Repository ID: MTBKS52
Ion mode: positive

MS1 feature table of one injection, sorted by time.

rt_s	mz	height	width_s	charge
531	304.885	3.2e0	5	-
532	1461.265	2.0e0	4	-
532	130.011	6.1e0	3	-
532	136.464	4.1e0	5	-
533	169.985	1.6e1	5	-
533	149.952	6.7e0	6	-
533	110.019	3.3e1	38	-
533	102.129	5.4e0	6	-
534	1462.037	2.0e0	5	-
534	112.957	1.3e1	6	-
535	171.995	1.7e1	8	-
535	159.967	1.5e1	3	-
535	165.987	1.3e1	4	-
536	153.982	1.0e1	5	-
536	391.282	4.1e0	5	-
536	112.695	2.0e0	4	-
536	112.522	9.3e0	7	-
536	156.006	3.0e0	4	-
537	101.068	7.1e0	5	-
537	149.027	3.0e0	7	-
537	113.018	1.1e1	3	-
537	102.090	8.3e0	5	-
537	124.957	6.4e0	3	-
537	102.012	5.6e0	4	-
537	102.124	4.1e0	4	-
538	137.962	4.1e0	3	-
538	127.965	3.0e0	3	-
538	485.286	2.0e0	5	-
538	111.983	2.7e1	5	-
538	101.513	3.0e0	3	-
539	138.978	3.0e0	5	-
539	149.027	3.0e0	7	-
539	176.973	5.1e0	6	-
540	100.509	2.5e1	10	-
540	433.248	1.9e1	6	-
540	790.370	1.9e1	4	-
540	185.989	7.5e0	4	-
540	586.008	3.0e0	3	-
540	267.126	2.9e1	3	-
540	419.220	2.6e1	5	-
540	366.043	1.6e1	7	-
540	109.024	6.1e0	5	-
540	588.054	2.0e0	5	-
541	190.978	2.0e0	4	-
541	475.255	2.3e1	7	-
541	117.963	1.2e1	7	-
541	145.962	1.0e1	2	-
541	101.070	1.0e1	5	-
542	106.071	6.1e0	5	-
542	404.212	3.5e1	12	-
542	410.161	2.0e1	6	-
542	386.183	6.6e0	4	-
542	153.959	4.3e0	4	-
543	419.228	3.6e1	5	-
543	115.966	2.4e1	12	-
543	140.988	1.0e1	4	-
544	111.981	2.9e1	4	-
544	321.041	9.1e0	4	-
544	420.214	4.1e0	4	-
544	111.521	2.0e1	8	-
544	405.200	1.3e1	5	-
544	102.029	4.1e0	5	-
544	101.513	3.0e0	4	-
545	121.065	3.3e1	6	-
545	126.952	5.1e0	4	-
545	323.047	1.0e1	5	-
545	114.017	3.0e0	4	-
545	195.995	2.0e0	3	-
546	169.983	1.6e1	4	-
546	159.967	1.6e1	3	-
546	112.962	1.4e1	6	-
546	130.010	1.3e1	4	-
546	101.516	3.0e0	5	-
547	113.015	1.2e1	7	-
547	154.994	2.5e1	3	-
547	149.026	5.1e0	6	-
548	112.516	8.1e0	2	-
548	124.951	4.1e0	6	-
548	147.968	9.1e0	4	-
548	185.987	6.1e0	4	-
548	791.393	5.1e0	3	-
549	115.964	2.3e1	10	-
549	475.254	1.5e1	7	1
549	163.084	5.1e0	2	-
550	201.002	1.3e1	3	-
550	222.055	9.1e0	2	-
551	419.224	2.2e1	7	-
551	169.978	2.0e1	3	1
551	202.986	3.0e0	5	-
552	121.068	2.8e1	4	-
552	159.969	1.6e1	3	-
552	101.075	6.1e0	4	-
553	241.885	2.3e1	11	1
553	184.987	1.9e1	6	-
553	489.117	6.1e0	5	-
553	137.987	6.1e0	5	-
554	110.518	1.0e1	5	-
554	140.993	9.9e0	3	-
554	221.060	7.1e0	3	-
554	100.015	6.1e0	4	-
555	121.064	3.6e1	5	-
555	139.990	2.9e1	4	-
555	182.988	2.5e1	12	-
555	149.947	9.1e0	3	-
555	117.936	8.1e0	4	-
555	101.512	4.1e0	6	-
555	102.131	3.0e0	4	-
556	419.232	3.4e1	7	-
556	115.966	2.6e1	7	-
556	130.012	6.1e0	6	-
556	386.191	5.1e0	3	-
557	201.009	1.1e1	5	-
557	117.966	7.2e0	4	-
557	138.978	4.4e0	5	-
557	288.290	4.1e0	6	-
557	474.257	3.5e1	4	-
557	179.107	5.1e0	2	-
558	127.968	4.1e0	5	-
558	113.013	1.4e1	4	-
558	102.033	7.1e0	3	-
558	103.959	3.0e0	6	-
559	143.000	4.1e0	5	-
559	260.873	3.0e0	6	-
559	153.980	1.5e1	3	-
559	101.009	4.1e0	11	-
560	143.958	1.5e1	3	-
560	101.506	4.5e0	9	-
560	172.956	4.1e0	3	-
560	124.971	3.0e0	2	-
560	139.985	2.4e1	4	-
561	241.887	2.6e1	8	-
561	100.013	6.1e0	3	-
562	129.955	4.1e0	5	-
563	111.984	2.5e1	11	-
563	102.007	6.1e0	4	-
563	253.912	6.1e0	5	-
564	139.991	3.1e1	4	-
564	176.979	6.1e0	5	-
565	111.520	2.5e1	21	-
565	127.965	4.4e0	5	-
565	140.994	1.6e1	7	-
565	371.826	3.0e0	4	-
566	159.964	1.4e1	4	-
566	102.129	5.7e0	5	-
566	158.006	1.8e1	13	-
567	143.036	5.1e0	4	-
568	113.016	1.6e1	3	-
568	125.961	5.1e0	4	-
568	245.884	4.1e0	5	-
569	119.961	3.0e0	5	-
569	139.987	2.5e1	8	-
569	112.518	1.2e1	8	-
569	145.926	8.1e0	4	-
569	147.965	6.1e0	7	-
569	129.960	4.1e0	5	-
570	115.967	2.3e1	4	-
570	102.014	5.6e0	3	-
570	117.962	9.2e0	5	-
570	100.011	7.1e0	8	-
571	117.935	1.1e1	8	-
572	155.978	4.1e0	4	-
573	112.516	1.4e1	5	-
573	417.229	3.0e0	6	-
573	243.887	1.0e1	5	-
573	102.010	5.9e0	6	-
574	130.011	1.1e1	8	-
574	370.832	4.1e0	7	-
575	111.982	2.6e1	19	-
575	275.880	5.1e0	4	-
575	143.044	4.1e0	4	-
576	187.957	6.1e0	3	-
576	208.945	6.1e0	5	-
576	100.016	5.1e0	7	-
576	303.885	1.0e1	4	-
576	133.931	3.0e0	4	-
577	158.001	1.1e1	4	-
577	101.502	3.0e0	4	-
577	115.967	1.8e1	3	-
578	184.985	2.2e1	5	-
578	140.998	1.6e1	5	-
578	113.017	1.5e1	7	-
578	137.985	7.6e0	4	-
578	139.990	2.4e1	4	-
578	127.964	5.3e0	6	-
578	167.996	5.1e0	4	-
579	169.979	2.1e1	32	-
579	258.887	1.4e1	3	-
579	144.984	8.3e0	4	-
580	101.507	7.1e0	4	-
580	102.095	5.1e0	5	-
580	185.984	5.1e0	4	-
581	147.964	1.0e1	4	-
581	138.978	8.1e0	6	-
581	100.010	9.1e0	5	-
582	109.025	5.1e0	3	-
582	508.728	2.0e0	5	-
583	143.963	1.9e1	5	-
583	494.812	2.0e0	5	-
583	282.908	4.1e0	3	-
584	110.516	5.1e0	5	-
584	129.953	3.0e0	3	-
585	183.084	2.1e1	10	-
585	116.966	3.0e0	7	-
586	241.890	2.6e1	7	-
586	101.006	3.0e0	4	-
587	130.008	9.1e0	9	-
587	102.129	6.1e0	6	-
587	101.011	4.1e0	10	-
588	201.008	9.1e0	5	-
588	140.954	5.1e0	6	-
588	169.982	1.7e1	3	-
588	102.088	5.1e0	8	-
588	350.271	3.0e0	4	-
589	100.509	3.0e1	63	-
589	139.988	3.0e1	9	-
589	114.014	7.9e0	4	-
589	124.963	6.1e0	2	-
589	149.018	3.0e0	4	-
590	111.985	2.0e1	6	-
590	144.992	6.1e0	3	-
590	146.978	4.1e0	5	-
591	223.986	6.8e0	4	-
591	282.915	5.1e0	3	-
591	102.099	4.1e0	4	-
592	391.279	3.0e0	4	-
592	149.026	3.0e0	4	-
592	154.991	2.5e1	11	-
593	113.015	1.4e1	7	-
593	176.976	7.8e0	3	-
593	115.966	2.2e1	16	-
593	169.978	2.1e1	5	-
593	113.018	1.2e1	7	-
593	170.970	3.0e0	4	-
594	140.950	4.4e0	6	-
594	389.806	2.0e0	4	-
594	147.969	5.1e0	6	-
595	153.979	1.1e1	6	-
595	142.989	6.1e0	3	-
595	110.519	7.1e0	3	-
595	242.891	5.7e0	9	-
595	270.885	3.0e0	5	-
596	122.963	3.0e0	7	-
597	158.006	1.5e1	4	-
597	303.877	1.1e1	3	-
597	100.010	6.1e0	5	-
597	184.986	2.4e1	12	-
597	115.965	1.7e1	4	-
598	159.966	2.0e1	10	-
598	130.014	8.1e0	8	-
598	164.001	3.0e0	6	-
598	148.964	2.8e0	4	-
599	114.973	1.5e1	7	-
599	110.522	7.5e0	5	-
600	171.995	1.6e1	4	-
600	138.981	6.1e0	3	-
600	100.965	4.1e0	5	-
600	111.116	2.0e0	4	-
600	204.978	4.1e0	4	-
601	154.994	2.2e1	4	-
601	429.744	2.0e0	5	-
601	127.973	6.1e0	6	-
601	101.509	5.1e0	8	-
602	183.084	1.0e1	6	-
602	176.971	6.1e0	3	-
602	274.853	5.1e0	4	-
602	135.109	3.0e0	4	-
602	114.019	3.0e0	4	-
602	415.221	1.5e1	5	-
602	148.967	3.0e0	5	-
603	115.968	2.2e1	7	-
603	158.002	1.5e1	5	-
603	183.077	8.1e0	3	-
604	169.978	1.7e1	5	-
604	101.009	5.1e0	5	-
605	113.016	1.5e1	3	-
605	201.005	1.2e1	12	-
606	111.984	1.9e1	4	-
606	114.966	8.1e0	5	-
606	154.994	2.5e1	8	-
606	112.517	1.4e1	17	-
606	137.988	7.8e0	4	-
607	126.954	8.1e0	4	-
607	145.930	1.4e1	7	-
607	114.015	5.1e0	7	-
608	127.969	5.1e0	4	-
609	109.019	3.0e0	4	-
609	115.969	2.4e1	5	-
609	367.146	2.2e1	3	-
609	354.278	1.5e1	5	-
609	113.010	9.1e0	3	-
609	369.156	5.2e0	4	-
609	409.783	2.0e0	6	-
610	241.885	2.4e1	3	-
610	569.252	5.1e0	6	-
610	188.975	3.0e0	8	-
610	497.314	3.2e1	8	-
610	102.095	7.9e0	4	-
610	102.030	6.1e0	5	-
610	131.973	5.4e0	4	-
610	101.069	4.7e0	3	-
611	111.983	2.2e1	16	-
611	699.347	2.8e1	3	-
612	111.520	2.6e1	21	-
612	366.151	1.3e1	5	-
612	124.966	7.1e0	3	-
612	360.291	6.1e0	3	-
612	102.124	4.1e0	9	-
612	148.474	2.0e0	3	-
613	261.221	1.1e1	4	-
613	185.995	1.0e1	4	-
614	113.013	1.4e1	3	-
614	366.653	7.1e0	3	-
614	101.510	6.1e0	6	-
614	367.146	2.1e1	5	-
614	102.033	4.1e0	4	-
615	167.992	3.0e0	4	-
615	241.883	2.5e1	6	-
616	184.991	2.6e1	4	-
616	115.964	2.3e1	7	-
616	156.978	1.3e1	5	-
616	144.980	9.1e0	4	-
616	143.038	5.5e0	5	-
616	256.918	3.0e0	4	-
616	516.322	3.0e0	6	-
617	201.003	9.1e0	5	-
617	101.011	6.1e0	5	-
617	191.176	4.1e0	6	-
618	143.959	2.4e1	10	-
618	101.068	6.2e0	6	-
618	163.988	4.1e0	5	-
618	165.990	6.4e0	3	-
619	139.991	3.0e1	15	-
619	391.306	4.1e0	2	-
620	131.972	6.1e0	5	-
620	159.966	1.3e1	5	-
620	149.951	6.1e0	6	-
621	476.268	2.6e1	4	-
621	259.893	4.1e0	3	-
622	111.521	2.9e1	20	-
622	171.992	1.0e1	5	-
622	102.510	4.1e0	5	-
622	146.968	3.0e0	5	-
622	182.191	3.0e0	3	-
622	241.891	2.5e1	3	-
623	101.512	7.1e0	3	-
623	111.119	3.0e0	4	-
623	572.236	3.0e0	5	-
623	158.000	1.5e1	3	-
623	734.299	3.0e0	6	-
623	269.188	3.0e0	5	-
624	100.015	9.1e0	5	-
624	124.955	4.1e0	8	-
624	149.956	6.1e0	6	-
625	497.309	1.9e1	4	-
625	521.041	2.0e0	4	-
625	335.257	2.8e1	7	-
625	731.291	2.4e1	11	-
625	113.015	1.8e1	8	-
626	139.990	3.2e1	10	-
626	367.154	2.7e1	11	-
627	699.350	3.1e1	10	1
627	184.986	2.6e1	2	-
627	261.227	2.0e1	7	-
627	159.970	1.6e1	12	-
627	113.515	3.0e0	8	-
627	239.889	5.1e0	3	-
627	146.994	2.0e0	6	-
628	367.147	3.1e1	8	-
628	366.151	1.9e1	7	-
628	112.514	1.2e1	4	-
628	694.403	3.5e1	7	-
629	114.019	3.0e0	6	-
629	830.212	2.0e0	5	-
629	241.884	2.5e1	4	-
629	140.995	2.2e1	12	-
629	165.987	1.2e1	4	-
629	130.010	1.0e1	12	-
629	114.975	8.1e0	6	-
629	304.889	6.1e0	3	-
629	101.009	4.1e0	3	-
629	452.252	3.0e0	3	-
630	477.276	1.3e1	4	-
630	569.244	1.0e1	6	-
630	109.523	3.0e0	4	-
630	201.006	9.1e0	5	-
630	156.994	8.2e0	5	-
631	182.982	2.2e1	5	-
631	573.243	6.1e0	5	-
631	139.983	3.3e1	3	-
631	112.956	1.1e1	7	-
631	702.326	3.0e0	4	-
632	115.967	2.3e1	18	1
632	101.074	9.0e0	4	-
632	111.986	1.6e1	4	-
633	149.953	7.3e0	3	-
634	270.889	4.1e0	6	-
634	199.986	6.1e0	8	-
634	178.996	5.1e0	6	-
635	184.990	2.7e1	2	-
635	112.517	1.4e1	9	-
